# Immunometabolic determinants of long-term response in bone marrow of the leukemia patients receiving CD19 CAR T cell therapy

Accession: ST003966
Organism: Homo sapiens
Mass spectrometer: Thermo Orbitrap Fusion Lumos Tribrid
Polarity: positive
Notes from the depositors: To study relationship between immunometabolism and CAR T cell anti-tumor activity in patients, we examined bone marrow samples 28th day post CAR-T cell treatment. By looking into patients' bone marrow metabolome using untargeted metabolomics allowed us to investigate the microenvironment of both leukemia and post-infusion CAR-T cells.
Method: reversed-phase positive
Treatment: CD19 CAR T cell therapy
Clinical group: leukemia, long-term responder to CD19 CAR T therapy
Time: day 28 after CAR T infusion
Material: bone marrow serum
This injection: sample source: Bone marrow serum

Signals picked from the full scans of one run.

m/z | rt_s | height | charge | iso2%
369.1889 | 667 | 8.5e5 | - | -
850.5848 | 668 | 2.3e6 | - | -
540.4471 | 668 | 1.9e6 | 1 | -
803.7562 | 668 | 1.3e6 | - | -
143.9590 | 668 | 2.0e6 | - | -
535.3971 | 668 | 1.9e6 | - | -
143.9809 | 668 | 1.6e6 | - | -
828.5519 | 668 | 1.2e6 | - | -
114.0165 | 668 | 9.5e5 | - | -
736.3127 | 668 | 9.4e5 | - | -
496.4208 | 669 | 2.8e6 | 1 | -
452.3948 | 669 | 2.3e6 | - | -
736.5124 | 669 | 1.9e6 | - | -
762.5277 | 669 | 1.6e6 | - | -
794.9517 | 669 | 1.6e6 | - | -
814.5589 | 669 | 1.5e6 | - | -
715.9006 | 669 | 1.3e6 | - | -
789.5437 | 669 | 8.5e5 | - | -
774.5339 | 669 | 1.8e6 | - | -
844.5823 | 669 | 1.6e6 | - | -
753.0205 | 669 | 1.5e6 | 2 | -
879.6065 | 669 | 1.5e6 | - | -
101.0111 | 669 | 1.1e6 | - | -
484.4363 | 669 | 1.1e6 | - | -
726.5038 | 669 | 8.4e5 | - | -
586.8959 | 670 | 2.2e6 | - | -
372.7516 | 670 | 1.9e6 | 2 | -
408.3684 | 670 | 1.5e6 | - | -
372.2520 | 670 | 1.2e6 | - | -
745.5180 | 670 | 1.2e6 | - | -
355.0701 | 671 | 4.8e6 | 1 | -
227.6270 | 671 | 4.3e6 | - | -
228.1262 | 671 | 3.2e6 | 2 | -
777.5417 | 671 | 2.1e6 | - | -
809.2223 | 671 | 1.4e6 | - | -
841.7808 | 671 | 1.2e6 | - | -
575.2562 | 671 | 1.1e6 | - | -
824.5727 | 671 | 1.1e6 | - | -
436.3998 | 671 | 1.0e6 | - | -
714.4962 | 671 | 9.8e5 | - | -
770.0317 | 671 | 8.7e5 | - | -
294.1338 | 671 | 8.5e5 | - | -
265.2527 | 671 | 3.6e6 | - | -
338.1576 | 671 | 2.6e6 | - | -
414.2179 | 671 | 2.6e6 | - | -
339.2895 | 671 | 1.6e6 | - | -
765.0400 | 671 | 1.5e6 | 2 | -
396.1992 | 671 | 1.5e6 | - | -
882.6089 | 671 | 1.5e6 | - | -
743.5130 | 671 | 1.4e6 | - | -
413.2186 | 671 | 1.3e6 | - | -
777.0426 | 671 | 1.3e6 | - | -
704.4902 | 671 | 1.2e6 | - | -
777.7052 | 671 | 1.2e6 | - | -
253.1045 | 671 | 1.1e6 | - | -
794.7522 | 671 | 1.1e6 | - | -
840.9099 | 671 | 1.1e6 | - | -
757.5209 | 671 | 9.8e5 | - | -
873.6001 | 671 | 9.3e5 | - | -
704.3237 | 671 | 8.6e5 | - | -
112.5195 | 672 | 1.7e6 | - | -
711.4930 | 672 | 1.4e6 | - | -
316.1756 | 672 | 1.2e6 | - | -
748.3212 | 672 | 1.2e6 | - | -
707.4930 | 672 | 1.1e6 | - | -
696.4834 | 672 | 1.1e6 | - | -
746.5126 | 672 | 1.1e6 | - | -
795.1518 | 672 | 9.1e5 | - | -
395.1675 | 672 | 8.4e5 | - | -
490.2809 | 672 | 8.1e5 | - | -
768.3349 | 672 | 1.5e6 | - | -
786.1461 | 672 | 1.4e6 | - | -
731.5054 | 672 | 1.4e6 | - | -
815.3649 | 672 | 1.2e6 | - | -
853.3885 | 672 | 1.1e6 | - | -
777.1407 | 672 | 1.0e6 | - | -
721.5014 | 673 | 2.1e6 | - | -
763.1928 | 673 | 1.3e6 | - | -
785.0409 | 673 | 9.7e5 | - | -
741.0152 | 673 | 9.1e5 | - | -
769.5272 | 673 | 8.9e5 | - | -
186.9811 | 673 | 5.1e6 | - | -
514.2411 | 673 | 3.4e6 | - | -
853.5874 | 673 | 1.6e6 | - | -
745.8509 | 673 | 1.1e6 | - | -
759.7268 | 673 | 1.1e6 | - | -
756.7266 | 673 | 1.0e6 | - | -
739.1168 | 673 | 9.6e5 | - | -
727.7075 | 673 | 8.1e5 | - | -
539.4307 | 674 | 2.2e6 | - | -
503.4095 | 674 | 2.1e6 | - | -
794.5514 | 674 | 1.8e6 | - | -
596.3495 | 674 | 1.5e6 | - | -
748.1220 | 674 | 1.3e6 | - | -
415.3576 | 674 | 1.3e6 | - | -
832.9767 | 674 | 1.2e6 | - | -
861.4932 | 674 | 1.2e6 | - | -
145.9544 | 674 | 1.0e6 | - | -
767.5328 | 674 | 9.4e5 | 2 | -
723.8374 | 674 | 9.0e5 | - | -
114.0165 | 674 | 8.1e5 | - | -
824.1699 | 675 | 1.5e6 | - | -
719.4987 | 675 | 1.2e6 | - | -
209.1537 | 675 | 1.2e6 | - | -
565.3714 | 675 | 1.2e6 | - | -
806.3589 | 675 | 1.5e6 | - | -
739.5147 | 675 | 1.5e6 | - | -
526.3069 | 675 | 1.3e6 | - | -
525.3069 | 675 | 1.1e6 | - | -
770.5312 | 675 | 1.1e6 | - | -
768.9370 | 675 | 9.1e5 | - | -
738.3443 | 675 | 9.0e5 | 3 | -
772.8682 | 675 | 8.7e5 | - | -
563.4282 | 676 | 5.8e6 | 1 | -
730.3126 | 676 | 1.6e6 | - | -
433.3675 | 676 | 1.6e6 | - | -
762.8610 | 676 | 1.5e6 | - | -
770.3657 | 676 | 1.3e6 | - | -
692.4841 | 676 | 1.3e6 | - | -
797.5516 | 676 | 1.3e6 | - | -
873.8025 | 676 | 1.2e6 | - | -
748.5202 | 676 | 1.1e6 | - | -
779.8713 | 676 | 1.0e6 | - | -
787.5373 | 676 | 9.7e5 | - | -
856.5888 | 676 | 8.7e5 | - | -
208.0154 | 676 | 8.7e5 | - | -
827.1744 | 676 | 1.0e6 | - | -
768.7350 | 676 | 1.0e6 | - | -
817.9666 | 676 | 9.9e5 | - | -
826.9722 | 676 | 9.4e5 | - | -
759.5313 | 677 | 1.5e6 | - | -
755.3575 | 677 | 1.4e6 | - | -
725.5044 | 677 | 1.1e6 | - | -
724.0034 | 677 | 1.1e6 | - | -
835.5761 | 677 | 9.9e5 | - | -
801.7167 | 677 | 9.8e5 | - | -
680.4792 | 677 | 9.4e5 | - | -
748.3544 | 677 | 8.8e5 | - | -
815.1651 | 677 | 1.5e6 | - | -
780.0400 | 677 | 1.2e6 | - | -
797.9544 | 677 | 1.2e6 | - | -
717.4947 | 677 | 1.1e6 | - | -
865.1986 | 677 | 9.9e5 | - | -
188.9786 | 677 | 9.1e5 | - | -
716.4990 | 677 | 8.6e5 | - | -
140.9957 | 678 | 3.0e6 | - | -
772.5326 | 678 | 1.2e6 | 2 | -
112.5196 | 678 | 1.1e6 | - | -
788.5449 | 678 | 8.6e5 | - | -
228.1960 | 678 | 2.0e6 | - | -
226.1803 | 678 | 1.4e6 | - | -
739.3168 | 678 | 1.2e6 | - | -
821.5659 | 678 | 1.2e6 | - | -
759.7293 | 678 | 1.1e6 | - | -
730.5077 | 678 | 1.0e6 | - | -
780.3427 | 678 | 1.0e6 | - | -
706.4897 | 679 | 1.3e6 | - | -
780.1445 | 679 | 1.2e6 | - | -
244.1909 | 679 | 1.1e6 | - | -
788.9485 | 679 | 1.1e6 | - | -
767.8640 | 679 | 1.1e6 | - | -
779.9425 | 679 | 9.1e5 | - | -
748.1838 | 679 | 9.0e5 | - | -
178.2906 | 680 | 3.3e6 | - | -
733.5122 | 680 | 1.5e6 | - | -
721.5050 | 680 | 1.3e6 | - | -
759.9312 | 680 | 9.9e5 | - | -
747.9232 | 680 | 8.6e5 | - | -
811.5583 | 680 | 1.5e6 | - | -
826.7737 | 680 | 9.5e5 | - | -
756.5195 | 680 | 8.2e5 | - | -
504.3205 | 681 | 1.8e6 | - | -
458.2751 | 681 | 1.2e6 | - | -
491.3711 | 681 | 3.8e6 | - | -
459.2659 | 681 | 2.2e6 | 1 | -
139.0754 | 681 | 1.6e6 | - | -
750.5223 | 681 | 1.3e6 | - | -
750.9259 | 681 | 1.3e6 | - | -
474.2696 | 681 | 8.8e5 | - | -
446.3115 | 681 | 8.6e5 | - | -
514.4468 | 681 | 8.3e5 | - | -
558.4726 | 682 | 1.9e6 | - | -
295.1155 | 682 | 1.6e6 | - | -
374.2174 | 682 | 1.5e6 | - | -
281.2474 | 682 | 1.3e6 | - | -
304.1757 | 682 | 1.2e6 | - | -
408.2596 | 682 | 1.2e6 | - | -
818.1677 | 682 | 1.1e6 | - | -
534.3273 | 682 | 1.0e6 | - | -
178.2874 | 682 | 5.6e6 | - | -
123.0804 | 682 | 5.4e6 | - | -
395.2204 | 682 | 4.0e6 | 1 | 48
593.4778 | 682 | 3.7e6 | 1 | -
404.2645 | 682 | 2.9e6 | - | -
460.2908 | 682 | 1.5e6 | - | -
337.1627 | 682 | 1.4e6 | - | -
311.1471 | 682 | 1.3e6 | - | -
475.3769 | 682 | 1.3e6 | - | -
559.4732 | 682 | 1.3e6 | - | -
309.1312 | 682 | 1.2e6 | - | -
